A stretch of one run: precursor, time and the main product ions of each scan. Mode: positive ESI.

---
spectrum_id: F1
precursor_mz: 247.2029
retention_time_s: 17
mass: [104.107, 247.201, 144.104, 174.041, 105.111, 130.085]
I: [100, 28, 10, 6, 5, 3]

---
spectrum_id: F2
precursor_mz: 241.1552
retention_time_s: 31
mass: [241.155, 131.051, 201.004, 169.068, 170.031, 195.117, 232.045, 161.001, 204.001, 115.040, 214.935, 208.027, 90.060, 187.014, 197.058, 84.079, 222.007, 185.984, 150.019, 146.047, 213.060, 179.002, 214.977, 200.954]
I: [100, 10, 9, 7, 7, 7, 6, 6, 6, 6, 6, 6, 5, 5, 5, 5, 5, 4, 4, 4, 4, 3, 3, 3]

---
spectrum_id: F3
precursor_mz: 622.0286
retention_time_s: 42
mass: [622.027, 540.011, 329.959, 182.055, 367.188, 138.057, 344.097, 236.994, 539.784, 302.910, 321.120, 331.959, 347.048, 391.245, 405.675, 531.006, 368.968, 395.254, 477.978, 290.978, 388.051, 397.073, 140.961, 232.925, 245.937, 291.014, 522.189, 190.974, 335.067, 467.101, 509.153, 519.812, 160.078, 209.080, 251.010, 337.100]
I: [100, 12, 8, 6, 6, 6, 5, 5, 4, 4, 4, 4, 4, 4, 4, 4, 4, 4, 4, 4, 4, 4, 3, 3, 3, 3, 3, 3, 3, 3, 3, 3, 3, 3, 3, 3]

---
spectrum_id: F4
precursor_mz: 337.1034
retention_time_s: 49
mass: [337.100, 116.072, 160.059, 335.173, 114.057, 221.186, 335.259, 161.075, 242.924, 104.996, 226.920, 331.230, 333.367, 249.025, 219.971, 77.964, 322.964]
I: [100, 22, 12, 12, 12, 11, 10, 9, 9, 8, 8, 7, 7, 6, 6, 5, 4]

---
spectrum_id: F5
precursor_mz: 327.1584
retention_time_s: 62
mass: [327.155, 297.108, 239.072, 240.079, 271.110, 85.028, 241.052, 171.047, 285.116, 200.049, 86.038, 238.178, 255.067, 177.057, 203.033, 157.072, 225.086, 87.009, 183.083, 296.144, 190.071, 169.121, 219.023, 272.088, 308.149, 245.094, 253.085, 255.125, 295.122, 295.232, 127.037, 189.038, 259.093, 153.072, 249.031, 291.051]
I: [100, 15, 14, 11, 10, 9, 8, 8, 8, 8, 7, 7, 7, 7, 6, 6, 6, 6, 5, 5, 5, 5, 5, 5, 5, 4, 4, 4, 4, 4, 4, 4, 4, 4, 4, 4]

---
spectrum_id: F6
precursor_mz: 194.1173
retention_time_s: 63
mass: [194.115, 184.048, 135.040, 102.974, 116.965, 164.986, 137.061, 164.070, 155.035, 151.948]
I: [100, 12, 11, 10, 8, 6, 6, 6, 6, 5]

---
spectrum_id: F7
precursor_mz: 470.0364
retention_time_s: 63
mass: [216.980, 343.014, 198.969, 234.988, 361.022, 429.009, 447.017, 448.023, 217.981, 282.990, 359.025, 139.040, 468.183, 214.988, 302.971, 446.027, 384.037, 411.000, 246.989, 175.004, 307.033, 431.014, 426.066, 430.963, 154.026, 252.998, 344.006, 321.001, 162.058, 197.959, 325.009, 419.092, 438.007, 128.071, 280.964, 361.056]
I: [100, 66, 50, 49, 40, 40, 34, 30, 26, 23, 21, 20, 20, 19, 19, 19, 18, 18, 17, 17, 17, 17, 16, 16, 15, 15, 15, 14, 13, 13, 13, 13, 13, 13, 13, 13]

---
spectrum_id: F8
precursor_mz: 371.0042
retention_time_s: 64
mass: [127.038, 371.008, 327.160, 244.973, 198.967, 169.004, 267.965, 137.025, 222.964, 81.034, 163.045, 163.026, 208.991, 267.104, 263.118, 292.953, 186.967, 203.022, 235.992, 369.125, 292.972, 341.997, 253.000, 114.946, 145.059, 159.011, 164.043, 235.106, 311.926, 351.044, 85.028, 231.032, 328.992, 330.009]
I: [100, 23, 17, 7, 6, 5, 5, 5, 4, 4, 4, 4, 4, 4, 4, 4, 4, 4, 4, 4, 4, 4, 3, 3, 3, 3, 3, 3, 3, 3, 3, 3, 3, 3]

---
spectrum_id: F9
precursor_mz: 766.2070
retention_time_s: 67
mass: [127.039, 375.092, 397.075, 376.093, 392.092, 392.117, 145.048, 149.021, 128.040, 235.057, 193.047, 159.029]
I: [100, 73, 32, 16, 8, 7, 5, 5, 5, 4, 3, 3]

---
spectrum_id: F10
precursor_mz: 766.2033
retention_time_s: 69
mass: [375.092, 127.039, 397.074, 376.096, 392.122, 128.043, 145.048, 231.053, 169.052, 393.134, 151.040, 398.073, 392.076]
I: [100, 74, 37, 17, 15, 9, 8, 6, 4, 4, 3, 3, 3]

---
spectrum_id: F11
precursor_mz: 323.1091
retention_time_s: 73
mass: [323.109, 177.057, 234.112, 305.190, 145.027, 178.055, 281.084, 263.055, 189.091, 246.005, 212.010, 170.037, 237.022, 318.244, 117.021, 129.142, 147.030, 213.055, 311.130, 235.118, 297.113, 321.239, 145.064, 229.077, 235.094, 285.060, 308.073, 127.039, 239.070, 304.138, 281.983, 285.002, 138.090, 201.120, 282.084, 300.100]
I: [100, 47, 44, 11, 9, 9, 7, 7, 5, 5, 5, 5, 5, 5, 4, 4, 4, 4, 4, 4, 4, 4, 3, 3, 3, 3, 3, 3, 3, 3, 3, 3, 2, 2, 2, 2]

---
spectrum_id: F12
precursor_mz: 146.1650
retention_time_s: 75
mass: [146.167, 130.014, 97.032, 99.034, 95.012, 109.105, 122.021, 129.033, 113.059, 119.026, 129.140, 119.048, 129.057]
I: [100, 19, 17, 17, 17, 15, 15, 15, 15, 11, 10, 8, 8]

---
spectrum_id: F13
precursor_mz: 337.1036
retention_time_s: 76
mass: [337.103, 155.070, 147.042, 287.048, 151.048, 120.080, 155.035, 319.205, 322.060, 320.152, 219.067, 262.116, 248.970, 262.984, 145.047, 335.070, 137.060, 177.058, 145.021, 148.953, 244.955, 248.023, 278.997, 109.070, 127.039, 151.079, 209.086, 321.063, 121.102, 128.101, 129.115, 148.065, 289.870, 95.086, 235.120, 245.059]
I: [100, 15, 12, 10, 10, 9, 8, 8, 8, 8, 7, 7, 7, 7, 6, 6, 6, 6, 6, 6, 6, 6, 6, 6, 6, 6, 6, 6, 5, 5, 5, 5, 5, 5, 5, 5]

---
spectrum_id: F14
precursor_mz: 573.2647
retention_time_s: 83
mass: [265.154, 177.055, 145.031, 266.155, 178.059, 89.109, 248.127, 327.155]
I: [100, 47, 11, 8, 6, 5, 4, 3]

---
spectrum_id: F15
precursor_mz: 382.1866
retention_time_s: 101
mass: [382.186, 102.054, 380.102, 223.099, 121.026, 336.185, 142.086, 354.189, 177.060, 313.143, 337.186, 145.031, 122.036, 233.080, 230.992, 340.962, 129.075, 149.060, 187.047, 192.043, 224.097, 145.050, 167.106, 319.014, 250.013, 267.138, 295.133, 299.986, 178.056, 372.702, 222.111, 185.087, 318.176, 364.172, 215.035, 336.119]
I: [100, 19, 12, 11, 10, 9, 9, 6, 5, 3, 3, 3, 3, 2, 2, 2, 2, 2, 2, 2, 2, 2, 2, 2, 2, 2, 2, 2, 2, 2, 1, 1, 1, 1, 1, 1]

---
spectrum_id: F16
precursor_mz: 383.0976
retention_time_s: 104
mass: [177.055, 145.026, 313.140, 178.060, 383.097, 185.113, 222.007, 245.116, 200.145, 119.055, 313.172, 132.995, 237.039, 257.085, 116.069, 169.043, 245.049, 251.124, 309.066, 176.034, 263.113, 336.190, 216.130, 223.099, 241.102, 359.915, 102.054, 149.061, 124.091, 137.059, 317.064, 189.007, 258.087, 297.063, 345.219, 279.033]
I: [100, 14, 11, 10, 8, 6, 5, 5, 5, 5, 5, 5, 5, 5, 4, 4, 4, 4, 4, 4, 4, 4, 4, 4, 4, 4, 3, 3, 3, 3, 3, 3, 3, 3, 3, 3]

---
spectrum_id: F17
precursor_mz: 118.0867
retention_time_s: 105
mass: [118.087, 116.008]
I: [100, 9]

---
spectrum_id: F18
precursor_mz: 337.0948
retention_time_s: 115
mass: [337.098, 163.038, 181.046, 147.047, 159.029, 175.038, 198.088, 269.074, 97.027, 294.070, 244.032, 93.067, 335.205, 319.140, 210.017, 256.070, 289.046, 158.014, 167.104, 260.065, 295.060, 314.704, 143.116, 174.077, 185.040, 198.067, 259.128, 299.109, 143.003, 154.930, 138.034, 219.016, 320.105, 119.050, 224.171]
I: [100, 20, 8, 8, 8, 6, 6, 6, 6, 6, 5, 5, 5, 5, 5, 5, 4, 4, 4, 4, 4, 4, 4, 4, 4, 4, 4, 4, 4, 4, 3, 3, 3, 3, 3]

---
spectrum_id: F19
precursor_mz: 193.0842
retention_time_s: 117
mass: [193.082, 170.037, 133.067, 161.065, 89.059, 141.982, 168.971, 135.044]
I: [100, 14, 10, 8, 7, 7, 6, 6]

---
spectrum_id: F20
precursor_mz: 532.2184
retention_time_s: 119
mass: [532.218, 160.097, 177.054, 207.065, 484.194, 102.056, 355.114, 369.117, 137.059, 145.031, 201.056, 486.221, 175.040, 178.060, 529.190, 335.139, 334.121, 516.190, 351.102, 179.069, 147.045, 373.128, 97.032, 196.075, 161.060, 161.106, 325.103, 142.082, 356.120, 487.144, 133.031, 336.139, 252.081, 265.193, 235.966, 337.110]
I: [100, 43, 14, 13, 8, 7, 6, 5, 5, 5, 5, 4, 4, 4, 3, 3, 3, 3, 3, 3, 2, 2, 2, 2, 2, 2, 2, 2, 2, 2, 2, 2, 2, 2, 2, 2]

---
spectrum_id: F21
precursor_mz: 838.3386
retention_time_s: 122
mass: [838.336, 675.277, 225.101, 503.207, 820.334, 177.054, 195.090, 810.344, 442.200, 451.170, 803.120, 370.146, 336.140, 116.073, 208.071, 439.162, 181.049, 835.331, 232.923, 293.104, 821.327, 145.033, 460.212, 217.089, 314.052, 425.180, 143.075, 308.148, 363.247, 441.112, 502.191, 680.273, 412.046, 586.263, 652.128, 174.064]
I: [100, 11, 10, 10, 9, 7, 7, 7, 7, 6, 6, 6, 6, 5, 5, 5, 5, 5, 4, 4, 4, 4, 4, 4, 4, 4, 4, 4, 4, 4, 4, 4, 4, 4, 4, 4]

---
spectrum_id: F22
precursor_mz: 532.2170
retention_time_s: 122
mass: [532.221, 207.065, 160.096, 150.091, 177.054, 175.037, 355.114, 137.059, 518.200, 147.048, 247.133, 484.203, 178.061, 335.133, 325.110, 496.182, 102.054, 119.050, 268.004, 269.105, 295.088, 209.075, 181.047, 127.071, 163.045, 250.059, 336.137, 133.030, 231.065, 293.080, 211.104, 145.028, 225.149, 319.062, 369.118, 248.123]
I: [100, 85, 58, 45, 43, 34, 25, 22, 19, 15, 14, 12, 10, 10, 10, 9, 9, 9, 8, 8, 8, 8, 7, 7, 7, 7, 7, 7, 7, 6, 6, 6, 6, 6, 6, 5]

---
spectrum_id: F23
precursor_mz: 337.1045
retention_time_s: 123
mass: [337.105, 177.054, 335.147, 177.096, 93.071, 147.029, 195.102, 137.095, 145.065, 192.077, 134.070, 133.029, 266.062, 335.084, 109.096, 318.058, 234.985, 135.040, 242.076, 203.041, 237.012, 129.015, 264.060, 199.031, 255.122, 287.042, 300.121, 322.129, 325.022, 255.091, 160.095, 317.112, 243.045, 285.113, 233.038, 174.999]
I: [100, 28, 16, 12, 10, 9, 9, 9, 9, 8, 8, 8, 7, 7, 7, 7, 7, 6, 6, 6, 6, 5, 5, 5, 5, 5, 5, 5, 5, 5, 4, 4, 4, 4, 4, 3]

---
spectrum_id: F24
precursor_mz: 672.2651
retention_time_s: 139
mass: [207.065, 177.055, 672.267, 175.038, 654.261, 369.120, 208.068, 145.029, 624.244, 475.185, 339.107, 119.050, 121.063, 583.169, 347.081, 325.108, 655.267, 373.131, 625.261, 627.152, 178.054, 355.112, 151.077, 370.120, 670.230, 321.102, 355.173, 149.061, 584.168, 122.067, 249.114, 179.070, 267.117, 474.172, 147.041, 509.151]
I: [100, 92, 65, 39, 30, 22, 18, 17, 15, 14, 12, 12, 10, 10, 10, 9, 9, 8, 8, 8, 7, 7, 6, 6, 6, 6, 6, 6, 6, 6, 6, 6, 6, 6, 5, 5]

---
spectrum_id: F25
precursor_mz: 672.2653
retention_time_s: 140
mass: [347.077, 207.065, 177.053, 249.121, 145.052, 127.038, 348.078, 332.049, 421.171, 231.203, 583.166, 121.064, 175.022, 541.143, 623.201, 369.117, 624.242, 201.058, 670.219, 175.041, 280.066, 283.085, 347.040, 163.041, 180.075, 228.030, 509.136, 143.050, 146.037, 321.115, 355.168, 289.967, 333.046, 661.562, 151.068, 213.121]
I: [100, 53, 51, 21, 19, 19, 17, 16, 14, 12, 12, 11, 11, 11, 11, 10, 10, 10, 10, 9, 9, 8, 8, 8, 8, 8, 8, 7, 7, 7, 7, 7, 7, 7, 7, 7]

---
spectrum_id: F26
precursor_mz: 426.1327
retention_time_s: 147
mass: [426.134, 424.093, 380.104, 423.090, 324.066, 221.040, 408.125, 204.036, 379.101, 152.017, 271.048, 381.107, 203.031, 213.034, 178.033, 424.024, 145.048, 177.998, 272.047, 175.038, 247.068, 323.108, 338.094]
I: [100, 72, 14, 13, 10, 10, 7, 6, 5, 4, 4, 4, 4, 4, 3, 3, 3, 3, 3, 3, 3, 2, 2]

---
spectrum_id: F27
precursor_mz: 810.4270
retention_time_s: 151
mass: [810.421, 347.075, 207.067, 177.060, 807.261, 808.233, 339.127, 127.040, 163.087, 439.201, 151.826, 383.162, 577.129, 653.164, 351.214, 595.190, 597.314, 325.196, 561.154, 337.069, 174.054, 205.072, 317.058, 332.051, 580.655, 279.067, 326.197, 554.951, 782.419, 84.081, 439.079, 765.164, 138.107, 207.009, 271.174, 307.112]
I: [100, 27, 7, 6, 6, 5, 5, 5, 4, 4, 4, 4, 4, 4, 4, 4, 4, 4, 4, 3, 3, 3, 3, 3, 3, 3, 3, 3, 3, 3, 3, 3, 3, 3, 3, 3]

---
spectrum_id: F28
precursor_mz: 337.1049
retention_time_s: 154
mass: [337.107, 327.093, 333.086, 314.117, 281.032, 239.992, 304.057, 162.195, 193.017, 277.085, 149.052, 160.075, 167.071, 187.116, 212.829, 175.040, 211.033, 208.067, 311.047, 250.013, 307.019, 331.120, 117.036, 159.080, 222.098, 223.025, 255.013, 125.085, 135.116, 261.015, 199.070, 229.120, 269.032, 158.996, 223.072, 287.045]
I: [100, 20, 11, 10, 9, 9, 9, 9, 8, 8, 8, 8, 7, 7, 7, 7, 7, 7, 7, 6, 6, 6, 6, 6, 6, 6, 6, 6, 6, 6, 5, 5, 5, 5, 5, 5]

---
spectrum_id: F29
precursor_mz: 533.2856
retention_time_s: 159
mass: [533.285, 207.065, 369.115, 175.038, 160.075, 177.052, 147.046, 121.102, 119.049, 325.115, 351.104, 208.067, 337.110, 145.029, 137.061, 176.037, 205.124, 293.142, 117.033, 229.085, 146.062, 529.979, 120.123, 365.098]
I: [100, 91, 18, 18, 12, 11, 8, 8, 7, 7, 6, 5, 4, 4, 4, 4, 4, 3, 3, 3, 3, 3, 3, 3]

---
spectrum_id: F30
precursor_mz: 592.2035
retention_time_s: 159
mass: [326.139, 177.055, 327.144, 207.067, 145.029, 150.091, 326.081, 337.109, 589.195, 178.061, 492.249, 145.066, 590.194, 117.034, 589.149, 156.003, 233.083]
I: [100, 86, 23, 13, 9, 8, 7, 6, 6, 4, 4, 4, 4, 4, 3, 3, 3]

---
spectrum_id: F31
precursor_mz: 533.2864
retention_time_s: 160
mass: [207.065, 533.286, 175.038, 177.054, 147.045, 369.118, 208.063, 119.051, 517.181, 351.104, 530.144, 160.079, 179.073, 259.102, 370.098, 511.121, 179.090, 205.138, 215.139, 354.081, 249.092, 202.096, 341.651, 385.132, 177.095, 352.108, 371.132, 487.163, 337.113, 206.997, 212.113, 337.018, 350.123, 385.158, 337.161, 135.110]
I: [100, 68, 25, 18, 12, 11, 10, 8, 8, 7, 7, 7, 5, 5, 5, 5, 5, 5, 5, 4, 4, 4, 4, 4, 4, 4, 4, 4, 4, 4, 4, 4, 4, 4, 4, 3]

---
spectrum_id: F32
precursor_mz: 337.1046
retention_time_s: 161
mass: [337.105, 207.066, 177.055, 315.108, 211.034, 237.040, 271.060, 271.009, 327.122, 304.075, 319.967, 147.048, 108.087, 143.004, 163.034, 218.078, 229.080, 255.070, 265.963, 305.051, 176.058, 180.039, 121.021, 175.135, 229.057, 160.115, 176.039, 245.075, 321.090, 221.037, 146.973, 201.087, 323.032, 171.002, 289.041, 197.165]
I: [100, 14, 11, 8, 7, 6, 6, 6, 5, 5, 5, 5, 5, 5, 4, 4, 4, 4, 4, 4, 4, 4, 4, 4, 4, 4, 4, 4, 4, 3, 3, 3, 3, 3, 3, 3]

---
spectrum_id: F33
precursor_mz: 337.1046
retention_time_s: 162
mass: [337.103, 262.058, 177.059, 227.102, 129.024, 179.067, 159.966, 218.872, 149.040, 175.038, 238.036, 285.009, 85.026, 273.150, 289.069, 160.054, 159.116, 233.160, 328.087, 152.982, 300.987, 175.076, 177.012, 184.048, 209.078, 299.048, 103.051, 110.976, 252.978, 327.083, 155.107, 256.022, 280.139, 273.068, 258.038, 185.013]
I: [100, 10, 8, 7, 6, 6, 6, 6, 5, 5, 5, 5, 5, 5, 5, 4, 4, 4, 4, 4, 4, 4, 4, 4, 4, 4, 4, 4, 4, 4, 3, 3, 3, 3, 3, 3]

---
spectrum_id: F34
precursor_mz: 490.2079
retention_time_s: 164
mass: [177.053, 328.155, 445.223, 325.143, 145.029, 207.065, 339.106, 95.049, 427.212, 204.077, 161.058, 266.023, 135.083, 370.184, 428.210, 410.209, 227.172, 353.140, 127.038, 337.102, 488.205, 407.095, 191.071, 275.126, 474.172, 151.039, 273.133, 330.124, 187.078, 373.112, 163.053, 195.087, 370.226, 175.077, 205.041, 231.063]
I: [100, 100, 56, 40, 38, 38, 27, 26, 26, 25, 24, 22, 22, 22, 22, 22, 21, 18, 18, 18, 18, 16, 16, 15, 15, 14, 14, 14, 14, 14, 14, 14, 14, 13, 13, 13]

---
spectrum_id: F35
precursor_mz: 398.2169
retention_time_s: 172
mass: [398.220, 389.698, 159.090, 390.199, 130.062, 384.730, 377.134, 132.082, 285.182, 200.138, 121.111, 297.020, 384.266, 150.099, 195.105, 133.051, 125.071, 355.197, 379.050, 117.074, 169.130, 184.113, 284.138, 119.083, 175.035, 256.146, 370.274, 145.016, 148.045, 155.117, 211.080, 333.156, 351.275, 93.071, 231.098, 268.123]
I: [100, 18, 16, 14, 13, 11, 11, 10, 9, 9, 8, 8, 8, 7, 7, 7, 7, 7, 7, 6, 6, 6, 6, 6, 6, 6, 6, 6, 6, 6, 6, 6, 6, 6, 6, 5]

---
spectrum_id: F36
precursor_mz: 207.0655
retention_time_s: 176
mass: [207.068, 147.045, 175.043, 176.083, 119.052, 176.042, 148.051, 109.059, 179.064, 147.025, 157.043, 92.055, 175.016, 77.036, 162.031, 174.027, 189.038, 91.057, 164.025]
I: [100, 35, 32, 21, 20, 17, 9, 8, 8, 6, 5, 5, 5, 5, 4, 4, 4, 4, 3]

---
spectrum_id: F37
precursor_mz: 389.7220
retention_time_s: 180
mass: [389.723, 375.725, 354.207, 185.102, 340.204, 86.095, 353.719, 130.064, 371.146, 195.114, 381.205, 376.225, 159.094, 244.110, 351.156, 351.212, 341.192, 290.099, 298.156, 190.086, 356.124, 210.170, 219.124, 237.126, 249.099, 340.701, 376.715, 207.089, 249.130, 294.148, 145.120, 291.042, 130.045, 181.075]
I: [100, 16, 10, 5, 5, 4, 4, 4, 4, 3, 3, 3, 3, 3, 3, 3, 3, 3, 3, 3, 3, 2, 2, 2, 2, 2, 2, 2, 2, 2, 2, 2, 2, 2]

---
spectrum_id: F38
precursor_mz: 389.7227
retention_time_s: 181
mass: [389.723, 375.723, 86.096, 237.129, 329.019, 349.137, 376.234, 199.097, 207.061, 230.056, 162.075, 372.161, 248.289, 291.051, 149.060, 159.095, 161.097, 234.022, 111.092, 127.040, 178.070, 218.032, 363.216, 85.042, 284.100, 333.155, 340.197, 134.039, 185.103, 238.048, 261.130, 301.981, 305.183, 371.147, 177.056, 351.214]
I: [100, 16, 14, 11, 11, 11, 11, 10, 10, 8, 8, 8, 7, 7, 7, 7, 7, 7, 7, 7, 7, 7, 7, 6, 6, 6, 6, 6, 6, 6, 6, 6, 6, 6, 6, 6]

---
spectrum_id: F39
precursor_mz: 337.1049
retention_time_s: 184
mass: [337.101, 177.057, 230.046, 335.122, 169.026, 163.028, 178.062, 262.998, 150.057, 259.088, 207.074, 242.074, 236.082, 299.128, 321.078, 81.035, 124.050, 190.127, 305.071, 332.039, 277.031, 287.068, 145.030, 241.054, 272.094, 176.009, 222.034, 285.061, 295.867, 256.105, 294.338, 323.089, 291.768, 166.054, 294.886, 295.289]
I: [100, 16, 11, 11, 11, 7, 7, 7, 7, 7, 6, 6, 6, 6, 6, 5, 5, 5, 5, 5, 5, 5, 5, 5, 4, 4, 4, 4, 4, 4, 4, 4, 4, 3, 3, 3]

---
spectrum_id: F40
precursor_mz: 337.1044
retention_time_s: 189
mass: [337.103, 177.054, 313.067, 178.088, 279.065, 178.057, 225.918, 145.028, 238.027, 147.047, 273.107, 132.959, 81.033, 151.044, 294.108, 120.885, 222.067, 237.025, 162.068, 186.980, 187.988, 160.987, 259.034, 105.045, 223.077, 333.124, 196.988, 201.001, 203.057, 219.075, 245.063, 194.055, 319.127, 321.094, 294.076, 321.055]
I: [100, 44, 6, 6, 6, 6, 5, 5, 4, 4, 4, 4, 4, 4, 4, 3, 3, 3, 3, 3, 3, 3, 3, 3, 3, 3, 3, 3, 3, 3, 3, 2, 2, 2, 2, 2]

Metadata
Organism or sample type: Citrus sinensis
Acquired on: maXis 4G
Preparation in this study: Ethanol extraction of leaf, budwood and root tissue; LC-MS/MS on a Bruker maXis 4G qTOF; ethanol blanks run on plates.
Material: Budwood
Health: Sick
Setting: orchard grove
Genotype: rootstock Swingle
Strain: Valencia scion
Extract: ethanol
Disease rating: 4
Dataset: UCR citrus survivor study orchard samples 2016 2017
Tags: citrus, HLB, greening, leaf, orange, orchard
